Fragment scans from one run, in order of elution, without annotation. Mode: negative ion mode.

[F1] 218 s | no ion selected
strong (>30%): 372.0 508.7
medium (5-30%): 368.5 444.4 452.8 539.5

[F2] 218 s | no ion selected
strong (>30%): 358.7
medium (5-30%): 301.4 340.5 390.0 398.0 430.6 452.0 585.1

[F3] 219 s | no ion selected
strong (>30%): 319.1 355.0 397.5 445.3 677.5
medium (5-30%): 303.5 339.8 451.4 469.5

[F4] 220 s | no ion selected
strong (>30%): 302.9 319.4 342.8 384.4 389.4 404.3 511.0 534.2 554.6 573.6

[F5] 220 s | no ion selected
strong (>30%): 321.8 337.8 398.9 403.0 490.7
medium (5-30%): 302.4

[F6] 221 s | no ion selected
strong (>30%): 359.2 402.7 532.0
medium (5-30%): 338.8 462.6

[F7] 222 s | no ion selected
strong (>30%): 339.2 358.8 384.6 400.8 452.1
medium (5-30%): 611.0

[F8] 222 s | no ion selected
strong (>30%): 340.9 358.0 378.6 401.9 423.1
medium (5-30%): 334.5 398.0 439.0 452.4

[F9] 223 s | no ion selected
strong (>30%): 323.0 339.0 358.3 377.2 398.8 402.8 427.0 444.8 452.4 462.8 471.0
medium (5-30%): 532.0

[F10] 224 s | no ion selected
strong (>30%): 338.9 359.0 399.0 452.7
medium (5-30%): 302.3 318.3 390.0 412.8 419.3

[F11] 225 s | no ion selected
strong (>30%): 322.6 332.8 358.9 365.3 373.8 452.4 532.1
medium (5-30%): 300.2 338.5 350.5 508.5 693.6

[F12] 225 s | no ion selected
strong (>30%): 316.0 355.9 359.8 388.8 399.5 444.2 452.0
medium (5-30%): 338.7 378.8 511.5 542.0 608.6
weak (<5%): 342.5

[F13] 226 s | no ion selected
strong (>30%): 342.0 359.0 370.2
medium (5-30%): 302.0 403.7 423.7 452.2

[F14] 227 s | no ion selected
strong (>30%): 347.5 358.0 378.7 401.0 452.2 707.0
medium (5-30%): 419.2 540.2 638.0 664.9

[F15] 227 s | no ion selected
strong (>30%): 335.4 358.6 413.0 434.6 452.2 466.0 489.4 532.6 542.5
medium (5-30%): 322.7 386.5

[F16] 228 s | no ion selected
strong (>30%): 322.0 334.0 342.0 359.1 402.9 452.3 577.9
medium (5-30%): 394.0 446.8 552.7 581.8 893.4

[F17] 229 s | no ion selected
strong (>30%): 321.4 342.0 403.1 430.0 452.2 464.0
medium (5-30%): 360.4 378.6 388.7 716.3

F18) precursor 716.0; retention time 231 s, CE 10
strong (>30%): 531.9 715.9
medium (5-30%): 311.1 317.0 321.0 352.9 358.9 376.0 379.9 400.0 409.9 418.0 424.1 425.0 430.0 451.9 491.9 511.9 551.9 596.0 635.9 695.9

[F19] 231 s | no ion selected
strong (>30%): 321.0 337.7 377.2 387.4 405.3 452.3 485.4
medium (5-30%): 400.8 423.3 440.3 545.4 717.0

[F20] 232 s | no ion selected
strong (>30%): 340.5 359.2 452.2
medium (5-30%): 303.0 320.9 380.0 398.2 404.6 417.6 495.2 512.7 531.4 720.7 738.1

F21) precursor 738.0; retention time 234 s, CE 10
strong (>30%): 440.8 553.9 573.9 598.0 696.9 737.8
medium (5-30%): 345.0 375.9 380.9 398.9 414.0 421.0 452.9 474.0 481.0 514.1 555.8 572.0 657.9 677.9 697.9 718.1

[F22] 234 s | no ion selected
strong (>30%): 358.9 362.9 452.6 557.2 573.8
medium (5-30%): 338.8 418.4 532.4

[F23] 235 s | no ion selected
strong (>30%): 393.0 452.2
medium (5-30%): 302.1 359.0 378.2 407.6 421.0 462.6 485.5 493.0 532.2

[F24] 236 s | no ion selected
strong (>30%): 303.3 322.0 358.9 399.0 452.2
medium (5-30%): 339.0 418.5 442.4 485.6 532.4

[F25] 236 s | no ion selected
strong (>30%): 358.4 446.6 452.2 479.1 534.9
medium (5-30%): 301.5 321.2 372.0 462.4 468.0

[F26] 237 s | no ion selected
strong (>30%): 301.6 354.8 428.6 452.2 471.9 510.7 714.4
medium (5-30%): 379.8 552.2 598.6

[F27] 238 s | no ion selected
strong (>30%): 321.2 424.0 452.0 469.0 485.8 510.2 731.0
medium (5-30%): 345.6 358.7 377.4 400.6 415.5 420.4 456.0 531.5 601.0 808.6

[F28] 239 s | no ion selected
strong (>30%): 334.0 360.9 445.5 545.7
medium (5-30%): 301.7 314.5 319.1 398.8 405.2 429.2 452.3 540.2 699.6
weak (<5%): 831.5

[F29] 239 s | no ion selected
strong (>30%): 320.7 381.4
medium (5-30%): 301.4 358.8 362.5 398.8 406.8 426.6 452.2 540.6 577.0
weak (<5%): 338.3

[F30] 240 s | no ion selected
strong (>30%): 341.1 452.0 464.9 510.6 719.7
medium (5-30%): 302.8 359.4 378.2 389.3 423.2 471.7 539.8 669.3

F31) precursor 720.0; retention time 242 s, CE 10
strong (>30%): 560.0 699.9 719.9
medium (5-30%): 321.0 335.1 402.9 422.9 428.0 442.9 451.9 455.9 467.9 495.9 535.9 539.9 555.9 575.9 616.0 620.0 639.9 659.9 679.9

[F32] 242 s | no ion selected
strong (>30%): 302.6 339.2 379.1 385.6 404.0 428.4 438.6 452.6 574.0
medium (5-30%): 310.7 320.8 358.9 363.1 409.7 491.7 532.5 540.6 613.6

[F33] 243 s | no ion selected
strong (>30%): 318.0 325.0 340.2 372.0 452.0 540.2
medium (5-30%): 300.3 353.8 402.7 472.7 480.5 548.8

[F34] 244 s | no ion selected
strong (>30%): 322.0 359.1 404.7 420.3 431.0 540.1
medium (5-30%): 340.2 393.3

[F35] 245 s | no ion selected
strong (>30%): 321.9 334.0 374.0 418.9 438.7 451.9 470.5 540.0 716.6
medium (5-30%): 339.6 353.5 409.3 480.4 532.3 591.0 614.0

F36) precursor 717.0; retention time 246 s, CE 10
strong (>30%): 696.9 716.9
medium (5-30%): 323.0 369.0 375.0 428.9 430.9 432.9 452.9 492.9 497.0 530.9 533.0 550.9 552.9 556.9 573.0 576.9 592.9 596.9 656.8 676.9

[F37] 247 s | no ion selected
strong (>30%): 340.8 360.2 402.3 452.3 540.2 807.9
medium (5-30%): 301.2 393.0 419.4 447.9 519.4 524.7 576.6
weak (<5%): 334.7

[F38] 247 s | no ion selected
strong (>30%): 452.4 540.8
medium (5-30%): 313.8 318.1 339.3 358.3 378.0 390.0 479.9 525.2 536.0
weak (<5%): 392.0 468.0 828.8

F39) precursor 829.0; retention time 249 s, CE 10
strong (>30%): 447.0 473.2 556.9 564.9 584.9 601.0 624.9 644.9 664.9 748.9 788.8 808.8 828.9
medium (5-30%): 333.0 482.9 485.0 497.0 519.0 524.9 542.9 713.0 768.9

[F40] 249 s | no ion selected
strong (>30%): 452.2
medium (5-30%): 359.2 404.7 409.2 540.1 826.5
weak (<5%): 322.8 354.0 393.2 418.8 464.6 531.1 806.4

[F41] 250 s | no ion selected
strong (>30%): 452.1 540.4
medium (5-30%): 323.4 339.0 358.9 392.4 405.0 574.4 585.0 778.0
weak (<5%): 302.0 480.2 524.1

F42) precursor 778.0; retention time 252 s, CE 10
strong (>30%): 343.8 472.0 657.9 777.9
medium (5-30%): 255.2 309.1 375.0 421.0 449.9 468.0 474.2 485.9 508.0 530.0 558.0 568.0 577.9 593.9 617.9 637.0 717.9 718.4

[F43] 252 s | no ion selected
strong (>30%): 452.1 540.1
medium (5-30%): 301.2 359.0 370.9 393.5 400.7 409.3 422.7 760.7 804.8
weak (<5%): 322.6 342.0 420.0

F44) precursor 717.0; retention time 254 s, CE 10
strong (>30%): 596.9 636.9 656.9 696.8 716.9
medium (5-30%): 321.0 413.0 433.0 440.9 444.9 452.9 473.2 490.9 492.9 530.9 533.0 552.9 556.9 576.9 592.9 616.9 676.8

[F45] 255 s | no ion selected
strong (>30%): 452.2 540.6
medium (5-30%): 302.7 342.2 359.4 392.5 401.2 410.0 418.2 433.0 444.0 480.0
weak (<5%): 319.2 322.2 351.5 379.4

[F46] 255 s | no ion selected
strong (>30%): 452.1 540.4
medium (5-30%): 340.5 359.0 393.1 427.5 436.5 475.0 523.5
weak (<5%): 302.7 386.2 401.8 422.5 464.9 480.2 488.8 513.0 557.0 715.4 778.0 881.7

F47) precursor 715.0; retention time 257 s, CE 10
strong (>30%): 406.9 421.9 431.0 433.0 434.9 446.9 450.9 486.9 503.0 506.9 510.9 530.9 548.9 550.9 555.0 595.0 610.9 614.9 634.9 655.0 694.9 714.9

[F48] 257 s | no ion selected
strong (>30%): 452.2 532.1 540.4
medium (5-30%): 302.0 339.0 342.0 363.7 393.6 400.9 419.3 470.0 476.0 480.1 512.0 579.0 793.4
weak (<5%): 368.5 378.7 404.5 552.5

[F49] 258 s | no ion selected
strong (>30%): 452.3 540.3
medium (5-30%): 301.6 318.0 342.4 358.0 379.8 393.0 408.0 446.3 481.0 524.6 778.3
weak (<5%): 322.8 339.1

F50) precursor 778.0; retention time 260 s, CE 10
strong (>30%): 255.6 357.9 359.0 386.9 429.9 445.9 461.9 465.9 500.0 550.0 553.9 568.8 569.0 569.9 619.8 631.8 638.0 657.9 659.8 697.9 718.3 778.0

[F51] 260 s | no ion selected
strong (>30%): 452.2 540.3
medium (5-30%): 319.6 358.8 362.4 393.0 405.5 426.7 480.6 516.0 750.0 782.8 804.3
weak (<5%): 463.3

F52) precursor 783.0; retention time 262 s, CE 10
strong (>30%): 321.0 341.0 468.9 514.9 558.9 578.8 682.8 702.9 722.9 742.9 762.9 782.9
medium (5-30%): 417.0 431.0 471.0 498.9 508.9 518.9 562.9 575.0 636.9 639.0

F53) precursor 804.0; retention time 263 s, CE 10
strong (>30%): 368.0 640.1 744.0 763.8 803.9
medium (5-30%): 341.0 368.4 370.9 406.0 408.0 479.9 527.9 531.9 550.9 577.9 583.9 604.0 645.9 683.9 707.9 723.8 783.8

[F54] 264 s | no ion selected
strong (>30%): 540.4
medium (5-30%): 322.9 341.2 357.6 367.6 399.0 452.3 524.0
weak (<5%): 301.8 316.0 373.5 380.4 480.1 556.0 718.4 805.2 814.6

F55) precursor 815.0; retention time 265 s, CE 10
strong (>30%): 323.0 357.0 447.0 476.9 481.1 488.9 510.9 549.0 571.0 582.9 589.0 611.0 624.8 633.0 648.8 650.9 694.9 714.8 734.8 774.9 794.9 814.8

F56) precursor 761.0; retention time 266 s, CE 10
strong (>30%): 415.0 452.9 477.0 496.9 512.9 515.0 530.9 535.0 536.8 550.9 556.9 574.8 600.9 616.9 620.9 640.9 660.9 680.9 700.9 720.9 740.9 760.8

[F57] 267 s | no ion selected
strong (>30%): 540.4
medium (5-30%): 321.0 358.9 368.8 425.5 452.0 466.0 480.1 499.0 525.0
weak (<5%): 342.0 404.0 493.4 532.2 760.8

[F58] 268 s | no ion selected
strong (>30%): 540.4
medium (5-30%): 301.0 315.0 319.0 339.3 370.0 378.2 393.1 418.8 422.4 452.1 470.0 480.9 524.6
weak (<5%): 359.4 403.2 443.8 693.4 702.0 743.6

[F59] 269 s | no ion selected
strong (>30%): 540.5
medium (5-30%): 340.1 404.2 480.7
weak (<5%): 358.9 395.9 452.5

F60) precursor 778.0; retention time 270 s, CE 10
strong (>30%): 255.3 322.1 379.9 382.0 480.2 487.9 549.9 553.9 577.9 593.9 597.9 638.0 657.9 697.9 717.9 737.9 757.9 777.9
medium (5-30%): 439.0 456.0 589.9 718.4

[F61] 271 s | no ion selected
strong (>30%): 540.3
medium (5-30%): 340.9 358.7 400.5 417.7 480.2 524.5 717.6
weak (<5%): 322.0 392.6 511.9 530.8 689.0 778.4

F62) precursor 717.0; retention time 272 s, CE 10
strong (>30%): 381.0 450.9 512.9 576.9 656.8 676.9 696.9 716.9
medium (5-30%): 331.0 361.0 379.1 413.0 416.9 422.9 434.9 453.0 460.9 492.9 508.9 568.8 573.0 596.9

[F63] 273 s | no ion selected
strong (>30%): 540.2
medium (5-30%): 338.8 359.0 378.9 480.4 638.2
weak (<5%): 322.7 368.8 395.8 415.0 524.4 686.8 750.8

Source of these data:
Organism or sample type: Mus musculus
MS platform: ABI Sciex 5500 QTrap
Run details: method: precursor scan 255, negative mode, C18; genotype: wild type; material: embryonic eye lens; time: embryonic day 18.5; chromatography: Reversed phase; Thermo Accucore C18 (100 x 4.6mm, 2um); sample source: Eye lens tissue
Title: Deficiency in glutathione peroxidase 4 (GPX4) results in abnormal lens development and newborn cataract
Repository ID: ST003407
